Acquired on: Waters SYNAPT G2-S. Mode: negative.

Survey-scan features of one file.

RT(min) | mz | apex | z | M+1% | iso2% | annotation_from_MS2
6.70 | 369.172 | 1.8e4 | - | - | - |
6.70 | 271.154 | 1.6e4 | 1 | 17 | - |
6.70 | 413.180 | 1.6e4 | 1 | 20 | - |
6.70 | 483.257 | 1.5e4 | 1 | 24 | 8 |
6.70 | 401.180 | 5.0e3 | - | - | - |
6.70 | 507.220 | 4.8e3 | - | - | - |
6.70 | 299.185 | 3.6e3 | - | - | - |
6.70 | 479.189 | 3.5e3 | - | - | - |
6.70 | 491.210 | 2.9e3 | - | - | - |
6.76 | 352.084 | 3.7e5 | 1 | 15 | - | C16H18NO6S-
6.76 | 329.159 | 4.1e4 | 1 | 16 | - |
6.76 | 429.211 | 2.5e4 | 1 | 23 | - |
6.76 | 528.259 | 2.1e4 | - | - | - |
6.76 | 215.128 | 1.2e4 | - | - | - |
6.76 | 465.247 | 1.0e4 | - | - | - |
6.76 | 331.139 | 9.6e3 | - | - | - |
6.76 | 231.050 | 9.0e3 | - | - | - |
6.76 | 643.365 | 8.5e3 | 1 | 39 | - |
6.76 | 181.123 | 6.3e3 | - | - | - |
6.76 | 305.159 | 5.9e3 | - | - | - |
6.76 | 409.185 | 5.0e3 | - | - | - |
6.76 | 365.121 | 4.8e3 | - | - | - |
6.76 | 375.147 | 3.6e3 | - | - | - |
6.76 | 367.210 | 3.5e3 | - | - | - |
6.76 | 483.184 | 3.3e3 | - | - | - |
6.76 | 288.618 | 3.2e3 | 2 | 37 | - |
6.76 | 315.180 | 3.0e3 | - | - | - |
6.76 | 237.111 | 2.8e3 | - | - | - |
6.76 | 281.139 | 2.8e3 | - | - | - |
6.82 | 583.309 | 5.0e4 | 1 | 29 | - | C30H47O11-
6.82 | 461.219 | 4.5e4 | - | - | - |
6.82 | 427.195 | 4.0e4 | 1 | 22 | - |
6.82 | 227.128 | 4.0e4 | - | - | - |
6.82 | 526.245 | 2.8e4 | 1 | 45 | - |
6.82 | 249.111 | 2.3e4 | - | - | - |
6.82 | 193.035 | 1.1e4 | 1 | 8 | - |
6.82 | 280.621 | 6.2e3 | 2 | 38 | - |
6.82 | 526.271 | 6.1e3 | - | - | - |
6.82 | 462.284 | 5.4e3 | 1 | 35 | - |
6.82 | 437.178 | 5.1e3 | - | - | - |
6.82 | 405.211 | 4.5e3 | - | - | - |
6.82 | 557.293 | 3.3e3 | - | - | - |
6.82 | 495.184 | 3.1e3 | - | - | - |
6.90 | 407.278 | 1.0e5 | 1 | 24 | - | C24H39O5-
6.90 | 435.222 | 7.8e4 | 1 | 20 | - |
6.90 | 481.206 | 5.1e4 | - | - | - |
6.90 | 297.181 | 3.0e4 | - | - | - |
6.90 | 457.204 | 1.4e4 | 1 | 22 | - |
6.90 | 459.221 | 1.1e4 | 1 | 23 | - |
6.90 | 441.174 | 8.0e3 | - | - | - |
6.90 | 169.123 | 7.9e3 | - | - | - |
6.90 | 183.103 | 6.5e3 | - | - | - |
6.90 | 232.059 | 5.0e3 | 2 | 21 | - |
6.90 | 445.205 | 3.8e3 | - | - | - |
6.90 | 251.164 | 3.4e3 | - | - | - |
6.90 | 183.139 | 3.2e3 | - | - | - |
6.96 | 331.175 | 1.9e6 | - | - | - |
6.96 | 613.356 | 2.4e5 | - | - | - |
6.96 | 567.314 | 4.0e4 | - | - | - |
6.96 | 415.195 | 3.1e4 | 1 | 20 | - |
6.96 | 509.273 | 2.9e4 | - | - | - |
6.96 | 565.298 | 1.8e4 | 1 | 36 | - |
6.96 | 367.138 | 1.4e4 | - | - | - |
6.96 | 239.128 | 8.1e3 | - | - | - |
6.96 | 477.232 | 7.0e3 | - | - | - |
6.96 | 313.165 | 5.1e3 | - | - | - |
6.96 | 263.127 | 4.9e3 | - | - | - |
6.96 | 333.155 | 3.8e3 | - | - | - |
6.96 | 495.221 | 3.6e3 | - | - | - |
6.96 | 339.180 | 3.0e3 | - | - | - |
6.96 | 497.200 | 2.8e3 | - | - | - |
7.04 | 511.289 | 2.9e5 | - | - | - |
7.04 | 417.211 | 2.1e5 | 1 | 18 | - |
7.04 | 461.237 | 6.9e4 | 1 | 22 | 18 |
7.04 | 345.155 | 6.2e4 | 1 | 16 | - |
7.04 | 439.193 | 2.5e4 | 1 | 23 | - |
7.04 | 469.225 | 1.4e4 | 1 | 29 | - |
7.04 | 483.220 | 1.0e4 | 1 | 25 | - |
7.04 | 446.290 | 6.0e3 | - | - | - |
7.04 | 413.142 | 3.3e3 | - | - | - |
7.10 | 528.262 | 2.6e5 | 1 | 25 | 8 | C26H42NO8S-
7.10 | 367.157 | 1.5e5 | - | - | - |
7.10 | 550.244 | 3.6e4 | 1 | 28 | - |
7.10 | 391.196 | 3.0e4 | 1 | 20 | - |
7.10 | 369.155 | 2.5e4 | 1 | 20 | - |
7.10 | 251.127 | 2.2e4 | - | - | - |
7.10 | 238.077 | 1.9e4 | 2 | 24 | - |
7.10 | 627.372 | 1.1e4 | 1 | 35 | - |
7.10 | 267.123 | 7.9e3 | - | - | - |
7.10 | 211.134 | 6.9e3 | - | - | - |
7.10 | 263.627 | 4.7e3 | - | - | - |
7.10 | 475.217 | 4.2e3 | - | - | - |
7.10 | 485.236 | 3.6e3 | - | - | - |
7.10 | 239.077 | 3.3e3 | - | - | - |
7.10 | 641.350 | 2.8e3 | - | - | - |
7.18 | 465.248 | 1.3e6 | 1 | 23 | - | C25H37O8-
7.18 | 443.154 | 9.5e4 | 1 | 20 | - |
7.18 | 413.217 | 6.9e4 | 1 | 21 | - |
7.18 | 455.227 | 5.5e4 | 1 | 25 | - |
7.18 | 241.144 | 3.0e4 | - | - | - |
7.18 | 463.253 | 1.4e4 | 1 | 25 | - |
7.18 | 534.238 | 1.0e4 | - | - | - |
7.18 | 223.134 | 6.8e3 | - | - | - |
7.18 | 477.210 | 4.7e3 | - | - | - |
7.18 | 625.356 | 4.7e3 | - | - | - |
7.24 | 487.253 | 2.0e4 | 1 | 27 | - |
7.24 | 405.263 | 1.8e4 | - | - | - |
7.24 | 592.347 | 1.5e4 | - | - | - |
7.24 | 245.067 | 1.0e4 | 2 | 25 | - |
7.24 | 207.139 | 4.7e3 | - | - | - |
7.30 | 378.101 | 6.5e4 | - | - | - |
7.30 | 449.308 | 2.4e4 | - | - | - |
7.30 | 301.165 | 1.7e4 | - | - | - |
7.30 | 509.274 | 9.9e3 | - | - | - |
7.30 | 607.346 | 7.1e3 | - | - | - |
7.30 | 253.144 | 6.8e3 | 1 | 15 | - |
7.30 | 311.168 | 3.3e3 | - | - | - |
7.30 | 353.232 | 3.0e3 | 1 | 26 | - |
7.30 | 517.298 | 3.0e3 | - | - | - |
7.38 | 369.173 | 8.3e5 | 1 | 18 | 6 |
7.38 | 471.241 | 1.6e5 | 1 | 24 | 8 |
7.38 | 446.290 | 1.3e5 | - | - | - | C26H40NO5-
7.38 | 489.269 | 7.8e4 | 1 | 22 | - |
7.38 | 511.253 | 3.4e4 | 1 | 27 | - |
7.38 | 224.061 | 3.3e4 | 2 | 24 | - |
7.38 | 419.227 | 3.2e4 | 1 | 21 | - |
7.38 | 514.275 | 1.1e4 | 1 | 34 | - |
7.38 | 493.223 | 9.5e3 | - | - | - |
7.38 | 225.061 | 5.0e3 | 2 | 23 | - |
7.38 | 243.159 | 4.9e3 | - | - | - |
7.38 | 443.227 | 3.3e3 | - | - | - |
7.38 | 439.159 | 2.8e3 | - | - | - |
7.43 | 567.315 | 2.3e4 | 1 | 32 | - |
7.43 | 431.227 | 1.9e4 | - | - | - |
7.43 | 315.180 | 6.0e3 | - | - | - |
7.43 | 255.160 | 5.4e3 | 1 | 16 | - |
7.43 | 499.289 | 4.1e3 | - | - | - |
7.43 | 183.103 | 3.6e3 | - | - | - |
7.43 | 447.255 | 3.0e3 | - | - | - |
7.51 | 493.278 | 1.7e4 | - | - | - |
7.51 | 347.170 | 1.0e4 | - | - | - |
7.51 | 445.243 | 8.8e3 | 1 | 23 | - |
7.51 | 471.257 | 5.0e3 | 1 | 15 | - |
7.51 | 359.170 | 3.5e3 | - | - | - |
7.51 | 469.242 | 3.4e3 | 1 | 28 | - |
7.57 | 441.211 | 2.6e4 | 1 | 23 | - |
7.57 | 477.259 | 2.5e4 | - | - | - |
7.57 | 227.128 | 1.1e4 | - | - | - |
7.57 | 453.210 | 5.2e3 | - | - | - |
7.57 | 335.186 | 4.9e3 | - | - | - |
7.65 | 513.269 | 3.5e4 | 1 | 32 | - |
7.65 | 395.206 | 1.4e4 | 1 | 23 | - |
7.65 | 535.252 | 4.9e3 | - | - | - |
7.71 | 253.144 | 1.2e4 | - | - | - |
7.71 | 373.185 | 7.3e3 | - | - | - |
7.71 | 381.227 | 3.7e3 | - | - | - |
7.71 | 209.155 | 3.6e3 | - | - | - |
7.71 | 425.253 | 3.1e3 | - | - | - |
7.77 | 491.284 | 3.2e4 | - | - | - |
7.77 | 421.225 | 6.2e3 | 1 | 22 | - |
7.77 | 341.196 | 4.0e3 | - | - | - |
7.77 | 397.184 | 3.1e3 | - | - | - |
7.85 | 267.123 | 1.1e4 | - | - | - |
7.85 | 399.199 | 5.0e3 | - | - | - |
7.85 | 223.133 | 4.1e3 | - | - | - |
7.85 | 343.211 | 4.0e3 | - | - | - |
7.98 | 397.222 | 1.7e4 | 1 | 24 | - |
7.98 | 288.618 | 3.4e3 | 2 | 45 | - |
8.04 | 411.200 | 2.8e4 | - | - | - |
8.18 | 325.183 | 2.3e4 | 1 | 17 | 5 | C18H29O3S-
8.18 | 293.178 | 8.4e3 | 1 | 18 | - | C14H29O4S-
8.24 | 447.236 | 3.1e4 | - | - | - |
8.37 | 455.245 | 6.3e3 | - | - | - |
8.45 | 449.252 | 3.9e5 | 1 | 23 | - |
9.17 | 299.258 | 3.5e3 | 1 | 24 | - |
9.39 | 311.200 | 4.9e3 | - | - | - |
9.58 | 116.928 | 1.5e4 | - | - | - |
9.72 | 327.126 | 3.7e3 | - | - | - |
9.99 | 144.923 | 3.2e3 | - | - | - |
10.05 | 339.198 | 6.6e3 | 1 | 23 | - |
10.11 | 134.895 | 3.6e3 | - | - | - |
10.24 | 355.156 | 3.1e4 | 1 | 28 | - |
10.24 | 100.934 | 5.7e3 | - | - | - |
10.85 | 383.187 | 4.2e4 | 1 | 34 | - |
11.04 | 265.147 | 1.2e4 | 1 | 14 | 8 |
13.31 | 112.986 | 2.4e4 | - | - | - |
13.31 | 311.168 | 1.1e4 | 1 | 24 | - | C17H27O3S-
13.31 | 636.816 | 3.5e3 | 1 | 9 | 33 |
13.59 | 116.928 | 4.2e4 | - | - | - |
13.59 | 117.929 | 5.0e3 | - | - | - |
13.72 | 224.061 | 4.1e3 | 2 | 28 | - |
13.84 | 145.931 | 9.5e3 | 1 | 9 | - |
13.84 | 101.941 | 3.4e3 | - | - | - |
13.92 | 235.925 | 4.6e3 | 1 | 8 | - |
13.92 | 352.852 | 4.3e3 | - | - | - |
13.92 | 420.839 | 2.9e3 | 1 | 15 | - |
